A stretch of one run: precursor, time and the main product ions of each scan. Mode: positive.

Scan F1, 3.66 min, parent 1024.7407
mz           Height
104.108      10.3
105.108      1.3
184.076      5.5
346.335      1.4
478.328      2.3
496.340      41.3
497.342      7.2
511.383      3.1
518.316      1.3
522.362      1.4
529.400      23.9
530.402      3.3
568.364      2.7
599.441      2.7
1024.732     100.0

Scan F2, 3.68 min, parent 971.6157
mz           Height
393.030      3.5
518.166      3.4
518.322      100.0
519.323      11.1
971.602      16.1

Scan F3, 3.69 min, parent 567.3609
mz           Height
104.105      100.0
149.063      6.8
184.074      23.5
235.074      7.9
239.150      27.1
277.181      5.0
464.220      7.1
507.321      3.1
508.281      91.0
509.296      5.1
567.353      21.7

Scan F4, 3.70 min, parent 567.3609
mz           Height
104.108      66.3
105.111      4.8
123.982      3.3
184.074      8.7
485.181      2.4
508.273      11.5
509.278      2.5
567.356      100.0

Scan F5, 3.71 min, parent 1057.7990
mz           Height
104.108      15.0
184.072      11.8
511.391      4.5
519.323      21.6
529.127      7.6
529.400      73.1
530.402      15.2
551.379      24.6
570.443      4.0
571.364      2.8
632.493      12.8
1057.790     100.0

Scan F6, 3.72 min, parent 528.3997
mz           Height
86.095       7.3
104.107      100.0
184.073      66.4
258.111      5.7
510.382      5.2
511.390      25.8
528.394      43.0

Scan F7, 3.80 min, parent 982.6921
mz           Height
175.112      4.5
184.070      9.1
340.295      8.7
478.323      10.6
496.339      100.0
497.340      22.4
497.773      4.6

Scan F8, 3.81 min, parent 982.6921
mz           Height
104.105      14.4
175.112      10.0
184.071      11.5
478.333      4.1
496.340      100.0
497.337      24.9
503.320      5.2
905.431      5.2
982.679      7.1

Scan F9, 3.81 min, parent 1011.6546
mz           Height
518.320      20.5
523.353      12.1
524.268      8.4
524.375      3.8
525.303      100.0
526.306      22.8
532.337      12.5
993.632      14.4

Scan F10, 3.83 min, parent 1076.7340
mz           Height
184.071      19.5
532.333      21.7
533.338      16.2
542.816      21.3
590.377      100.0
591.380      43.8
648.421      8.7
849.457      18.2
1037.904     21.7
1060.571     8.1

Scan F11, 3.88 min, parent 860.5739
mz           Height
91.054       3.3
141.071      6.4
161.137      3.5
184.073      3.6
185.128      3.9
219.139      4.7
239.196      4.0
253.195      3.8
311.241      5.0
709.552      41.1
710.560      6.0
727.565      100.0
728.567      19.2
745.577      5.9
780.611      9.6

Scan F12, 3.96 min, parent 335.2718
mz           Height
71.085       28.6
89.063       33.4
120.998      66.3
133.087      19.2
154.053      12.8
195.122      100.0

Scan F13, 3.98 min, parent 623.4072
mz           Height
73.026       4.1
102.066      9.6
179.972      5.7
323.195      100.0
323.277      3.8
324.198      8.4
415.235      3.1
437.250      3.2
548.459      3.1
623.403      86.0

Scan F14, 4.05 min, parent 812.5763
mz           Height
91.052       3.5
93.068       4.4
253.191      3.7
267.208      5.4
277.181      3.6
381.315      3.6
559.437      3.1
661.555      57.0
662.564      5.8
679.564      100.0
680.015      3.2
680.568      37.8
697.578      9.0
709.400      3.1
795.492      3.2

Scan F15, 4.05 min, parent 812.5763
mz           Height
253.194      5.5
472.186      6.1
661.558      14.4
662.554      4.1
679.567      100.0
680.566      24.2
697.577      11.1
732.614      50.6
733.616      20.3
759.520      8.2
760.525      4.7

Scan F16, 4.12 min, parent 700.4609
mz           Height
115.074      9.1
143.017      3.1
145.052      8.4
184.074      11.2
298.348      2.8
359.311      9.1
373.211      79.9
430.302      2.8
517.387      7.7
551.286      2.7
700.454      100.0

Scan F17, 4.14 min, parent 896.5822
mz           Height
104.107      13.0
146.982      3.1
281.170      5.3
465.233      13.3
466.243      6.7
487.280      5.9
546.353      97.9
547.355      13.5
568.336      8.7
896.575      100.0

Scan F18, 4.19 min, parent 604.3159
mz           Height
97.063       11.1
104.108      11.7
172.091      9.4
250.175      6.2
359.190      6.9
381.225      14.1
441.319      4.3
463.342      8.8
515.239      7.3
525.886      10.0
526.894      12.6
546.353      100.0
547.350      11.8
604.312      43.6

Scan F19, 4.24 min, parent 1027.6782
mz           Height
104.105      14.6
487.274      4.7
546.352      100.0
546.438      3.1
547.353      17.0
943.035      3.1

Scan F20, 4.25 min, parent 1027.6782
mz           Height
487.276      5.3
504.311      10.3
524.373      3.5
546.351      100.0
547.357      18.7
627.458      4.6
1027.665     17.2

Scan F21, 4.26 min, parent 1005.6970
mz           Height
86.096       4.2
104.107      7.8
506.363      4.6
524.372      100.0
525.373      15.4
563.383      4.3

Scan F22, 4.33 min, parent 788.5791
mz           Height
89.060       3.6
184.072      3.3
619.545      4.7
637.554      42.3
638.557      8.7
655.453      3.7
655.566      100.0
656.566      19.3
673.574      7.3
708.621      3.7

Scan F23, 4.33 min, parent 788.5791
mz           Height
133.084      4.4
149.132      4.6
161.132      3.6
637.555      13.4
638.557      3.8
655.565      100.0
656.569      16.7
673.575      21.5
691.591      4.2
708.613      44.7
709.611      7.5
735.514      7.8
771.575      3.1

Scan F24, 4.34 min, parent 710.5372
mz           Height
81.018       7.1
89.969       7.2
94.027       5.9
179.123      9.6
221.174      16.0
223.181      10.8
248.161      12.8
249.168      6.5
250.176      30.4
266.175      31.9
271.204      7.0
272.160      6.1
272.211      6.5
282.228      4.8
325.210      100.0
326.215      31.0
362.306      9.8
388.053      4.2
438.199      4.2
639.557      24.8
655.564      4.4
657.573      21.0

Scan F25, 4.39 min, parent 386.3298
mz           Height
81.067       9.2
137.058      20.6
139.134      7.0
205.077      19.2
277.249      10.1
308.151      7.0
325.329      12.1
386.326      100.0

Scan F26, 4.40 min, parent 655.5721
mz           Height
131.089      17.7
155.086      8.2
239.160      6.8
255.120      7.6
257.247      15.3
299.118      6.4
325.212      100.0
325.712      4.1
326.212      29.9
353.269      5.9
353.298      4.9
399.332      4.6
416.033      6.4
443.211      8.1
454.752      11.3
515.330      6.6
619.547      7.1
620.529      6.8
625.384      5.8
637.549      20.1
638.554      11.4
655.569      35.2

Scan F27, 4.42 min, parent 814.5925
mz           Height
89.059       4.3
133.084      3.1
184.074      5.0
256.212      4.1
291.118      3.3
295.232      5.4
363.301      6.1
399.326      4.0
645.563      6.4
663.570      50.4
664.571      7.3
681.582      100.0
682.581      22.8
699.589      13.7
700.592      5.1
734.625      9.3

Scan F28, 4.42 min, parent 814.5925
mz           Height
133.086      3.3
663.571      16.6
681.582      100.0
682.580      22.1
699.594      25.7
717.595      5.8
734.629      46.7
735.632      9.5
761.526      4.2

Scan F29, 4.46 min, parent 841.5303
mz           Height
184.073      11.5
421.143      21.0
456.323      3.9
518.326      9.4
627.475      2.3
633.138      8.5
659.452      7.4
708.609      2.8
759.442      3.7
841.523      100.0

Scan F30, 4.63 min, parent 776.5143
mz           Height
127.073      10.1
277.180      11.7
281.174      8.7
323.272      6.6
562.061      26.9
566.309      6.7
600.142      11.3
606.841      7.2
617.490      7.5
635.479      10.6
660.219      25.9
758.500      5.3
776.508      100.0

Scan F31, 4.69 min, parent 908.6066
mz           Height
337.273      7.8
360.364      3.8
579.426      9.9
665.450      4.6
707.510      5.9
831.515      15.3
849.029      9.3
849.466      5.9
890.483      6.7
890.576      14.0
891.593      8.3
908.595      100.0

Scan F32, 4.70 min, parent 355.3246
mz           Height
83.086       21.6
85.099       9.9
95.084       30.1
97.099       100.0
99.080       16.8
133.099      16.5
161.131      25.7
221.228      19.7
245.224      14.9
253.250      27.1
263.234      10.8
281.251      29.5
294.949      20.0
295.193      51.1
296.257      5.2
320.258      6.0
339.195      8.1

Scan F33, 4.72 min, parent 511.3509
mz           Height
69.069       15.1
97.098       31.2
99.042       14.9
170.966      18.6
191.174      10.7
219.138      8.5
245.047      84.1
315.301      21.0
319.300      17.5
323.183      27.9
346.116      20.3
361.347      6.1
370.341      13.8
379.354      19.6
405.329      5.7
421.370      11.8
447.344      11.8
451.244      4.1
495.360      19.1
511.348      100.0

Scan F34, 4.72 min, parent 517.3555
mz           Height
104.104      10.6
123.041      10.8
131.068      24.5
167.030      11.1
167.141      7.9
181.085      16.2
207.032      17.4
211.094      9.9
253.072      3.3
277.106      10.8
313.270      14.6
375.283      23.2
385.301      6.9
421.869      11.7
456.354      5.8
459.252      24.5
473.353      27.4
517.350      100.0

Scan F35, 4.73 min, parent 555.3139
mz           Height
97.028       7.9
126.945      17.2
141.074      18.0
181.055      5.3
184.107      11.3
210.029      2.7
214.002      4.8
223.092      3.1
243.150      13.0
271.234      1.6
436.213      15.8
476.325      7.7
491.342      18.1
517.354      3.3
538.344      2.3
555.309      100.0

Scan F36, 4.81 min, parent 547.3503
mz           Height
73.046       6.5
104.107      4.4
123.041      11.5
151.096      5.0
219.175      6.3
244.055      3.3
265.143      8.2
329.176      100.0
373.152      4.4
421.869      3.2
485.427      3.0
515.403      3.8
517.432      3.1
547.344      14.7

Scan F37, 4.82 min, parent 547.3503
mz           Height
69.069       2.8
123.043      9.0
219.173      7.6
323.334      4.1
329.177      45.4
343.186      4.6
364.214      7.1
379.286      3.8
384.320      4.1
468.386      2.4
487.368      3.0
530.433      12.9
547.344      100.0

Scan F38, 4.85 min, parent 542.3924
mz           Height
120.993      3.1
197.081      3.9
219.174      100.0
220.173      11.5
240.125      5.0
269.116      4.1
465.299      3.9
483.246      4.4
524.387      4.2
525.900      4.3

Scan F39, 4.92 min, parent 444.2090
mz           Height
73.048       57.4
195.100      11.1
229.144      19.8
307.050      11.7
333.266      37.0
341.018      75.5
355.069      100.0
417.376      15.1
444.202      46.7

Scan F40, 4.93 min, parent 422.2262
mz           Height
76.953       16.6
88.022       13.3
116.053      17.5
148.025      100.0
149.026      10.9
164.060      4.4
184.075      11.7
324.178      10.1

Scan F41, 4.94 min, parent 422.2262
mz           Height
67.052       23.0
88.018       10.1
91.055       5.7
116.052      37.8
148.023      100.0
179.142      3.9
183.136      4.4
184.071      71.4
190.074      16.7
211.171      15.4
349.274      6.4

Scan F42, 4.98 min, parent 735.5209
mz           Height
129.057      3.1
131.087      14.3
142.051      9.0
147.111      14.7
199.095      12.4
223.109      5.5
224.090      11.6
245.115      5.4
287.124      29.7
288.124      7.8
305.133      85.8
421.251      3.2
471.236      9.5
585.284      8.3
735.514      100.0

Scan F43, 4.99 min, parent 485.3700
mz           Height
89.058       84.9
90.061       82.5
99.081       45.7
133.085      72.9
210.119      28.2
228.085      100.0
327.196      50.8
328.205      60.8
329.204      39.1
403.258      24.8

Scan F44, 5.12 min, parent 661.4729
mz           Height
193.082      1.9
337.273      4.8
349.286      15.1
361.268      4.0
398.916      3.6
457.371      4.5
576.391      5.8
585.834      2.9
598.814      3.9
643.439      3.1
643.492      10.3
644.483      9.3
661.471      100.0

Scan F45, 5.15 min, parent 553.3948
mz           Height
71.085       10.0
89.058       24.8
146.066      12.5
153.101      9.3
190.115      23.4
224.065      43.1
281.028      19.8
283.051      8.3
313.274      6.8
553.389      100.0

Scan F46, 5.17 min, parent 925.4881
mz           Height
153.089      6.1
180.963      4.5
183.132      2.2
227.130      4.2
286.989      25.4
297.081      28.5
341.013      3.8
355.065      3.4
371.096      8.0
422.251      5.0
625.280      2.8
648.496      5.3
720.848      7.0
838.434      12.4
839.445      6.6
842.524      2.3
907.609      13.0
925.478      100.0

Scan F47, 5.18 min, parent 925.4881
mz           Height
223.061      9.9
286.989      5.2
297.081      5.4
355.066      2.7
371.096      14.7
429.082      4.8
519.117      3.9
553.784      8.8
554.785      4.2
570.800      4.0
572.793      4.7
648.515      1.9
708.329      5.5
766.919      4.5
774.377      3.0
844.527      3.5
849.049      2.7
849.509      3.2
865.711      1.9
910.824      12.2
925.480      100.0

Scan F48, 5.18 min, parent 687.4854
mz           Height
60.057       11.0
73.046       8.3
136.081      7.4
151.074      9.1
155.105      6.2
281.048      2.4
282.034      9.0
290.179      6.7
349.200      5.5
355.070      6.5
361.268      4.8
400.984      3.2
405.224      4.8
431.068      4.0
441.129      4.1
476.000      8.6
497.400      6.0
498.411      7.6
687.478      100.0

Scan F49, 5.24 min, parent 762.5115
mz           Height
136.119      6.7
166.094      11.6
209.154      5.8
281.049      13.6
313.273      4.3
319.109      9.8
355.073      7.5
371.102      13.4
372.102      7.0
375.094      6.0
426.236      6.7
429.089      16.4
430.084      8.3
445.119      4.2
457.228      15.8
503.104      8.0
505.088      10.7
566.387      5.4
577.120      5.1
635.494      5.2
728.149      8.5
762.506      100.0

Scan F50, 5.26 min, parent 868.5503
mz           Height
145.102      8.0
184.073      3.3
201.162      4.7
358.220      5.5
360.235      5.2
385.273      3.2
387.292      11.9
444.096      3.5
475.216      3.0
609.489      5.9
624.493      3.8
636.492      4.3
683.501      2.8
685.475      4.7
783.566      1.6
809.473      25.6
810.445      4.8
810.555      1.5
810.591      2.0
850.518      3.2
850.598      3.1
868.546      100.0

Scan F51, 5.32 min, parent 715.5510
mz           Height
107.083      11.7
121.100      13.7
127.074      4.4
313.268      8.0
322.240      6.3
384.237      4.4
416.265      60.4
476.296      7.7
496.397      72.0
526.408      100.0
527.411      5.2
662.491      4.2
666.487      10.9
668.333      3.5
697.064      6.3
715.544      95.2

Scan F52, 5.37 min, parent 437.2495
mz           Height
94.072       12.5
100.111      27.4
104.991      26.3
169.084      9.5
239.147      25.9
279.209      14.0
355.154      23.7
355.257      100.0
356.253      54.8
375.359      7.1
421.341      18.4

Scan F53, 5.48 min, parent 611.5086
mz           Height
207.031      10.0
223.063      46.2
281.051      100.0
297.083      25.8
355.070      77.6
371.098      4.2
400.985      5.8
611.501      3.3

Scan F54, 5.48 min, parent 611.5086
mz           Height
223.064      45.3
281.051      100.0
297.083      89.6
325.269      4.6
327.290      3.9
341.013      3.9
355.070      98.2
371.100      35.0
415.037      8.2
489.053      4.2
505.087      9.1
595.136      6.2
611.502      22.0

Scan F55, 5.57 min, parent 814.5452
mz           Height
60.081       12.1
124.999      6.4
178.115      3.1
184.072      100.0
192.005      5.0
196.103      4.0
568.335      7.2
625.512      8.0
814.536      32.5

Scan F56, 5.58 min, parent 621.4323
mz           Height
85.101       4.4
137.129      14.6
211.097      1.7
213.160      8.1
253.208      4.3
286.249      6.3
287.235      4.5
312.259      5.5
313.211      4.3
337.274      2.3
427.357      4.5
491.356      5.3
586.459      1.9
603.467      2.4
621.426      100.0

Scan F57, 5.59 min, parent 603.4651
mz           Height
79.053       25.2
104.104      4.0
153.089      15.3
160.120      7.8
193.124      4.1
199.147      13.9
315.248      17.7
326.969      5.6
339.300      10.1
345.257      8.7
381.329      8.8
525.893      17.2
526.900      5.1
603.461      100.0

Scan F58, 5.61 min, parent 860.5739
mz           Height
81.068       4.4
109.064      6.7
147.116      3.5
184.071      4.5
198.051      3.5
246.229      4.5
313.275      3.3
314.282      11.3
342.278      4.4
355.066      4.9
599.502      18.2
600.507      100.0
601.513      20.5
675.538      13.3
676.468      4.0
802.538      90.6
803.541      24.9
811.845      5.1

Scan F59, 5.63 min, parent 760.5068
mz           Height
93.069       9.1
119.085      7.5
123.116      3.7
161.131      5.2
175.149      7.4
177.125      4.6
184.072      15.4
197.132      7.1
199.149      3.6
201.163      5.6
264.242      6.2
315.340      9.2
328.259      4.9
335.254      20.6
336.259      5.7
341.244      3.2
355.065      4.9
433.292      3.4
477.306      10.2
575.506      13.8
619.473      100.0
620.473      21.1

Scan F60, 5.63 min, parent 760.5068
mz           Height
135.118      3.7
184.109      4.5
315.344      14.3
316.340      5.2
452.172      4.9
458.263      3.5
575.501      24.7
576.226      3.1
576.501      6.2
619.473      100.0
620.476      15.6
623.041      4.4
625.995      4.3

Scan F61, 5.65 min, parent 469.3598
mz           Height
95.087       3.4
229.077      4.4
392.351      6.0
452.360      2.0
469.353      100.0

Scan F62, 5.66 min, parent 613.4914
mz           Height
209.878      7.6
233.229      54.8
235.242      21.0
282.224      100.0
283.049      39.9
297.081      19.5
298.076      22.4
316.204      16.6
327.289      46.8
341.007      31.7
356.064      71.0
371.100      41.0
373.113      20.9
415.253      66.3
446.120      25.9
534.415      28.6
595.470      30.3

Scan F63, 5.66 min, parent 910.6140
mz           Height
60.081       3.8
109.029      9.3
119.087      5.2
134.105      4.0
184.073      99.2
245.222      4.0
284.027      5.7
285.024      8.0
298.082      4.4
339.290      5.3
340.294      4.2
355.067      10.9
371.100      6.4
429.087      5.2
446.149      4.4
579.113      6.3
649.527      5.0
650.520      9.9
651.535      24.4
653.126      4.0
852.557      100.0
853.561      19.0

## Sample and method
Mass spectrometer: 6560 Q-TOF LC/MS
Study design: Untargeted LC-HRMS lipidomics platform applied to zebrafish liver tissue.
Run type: pooled QC
Data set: Lipidomics of zebrafish liver tissues
Keywords: lipidomics
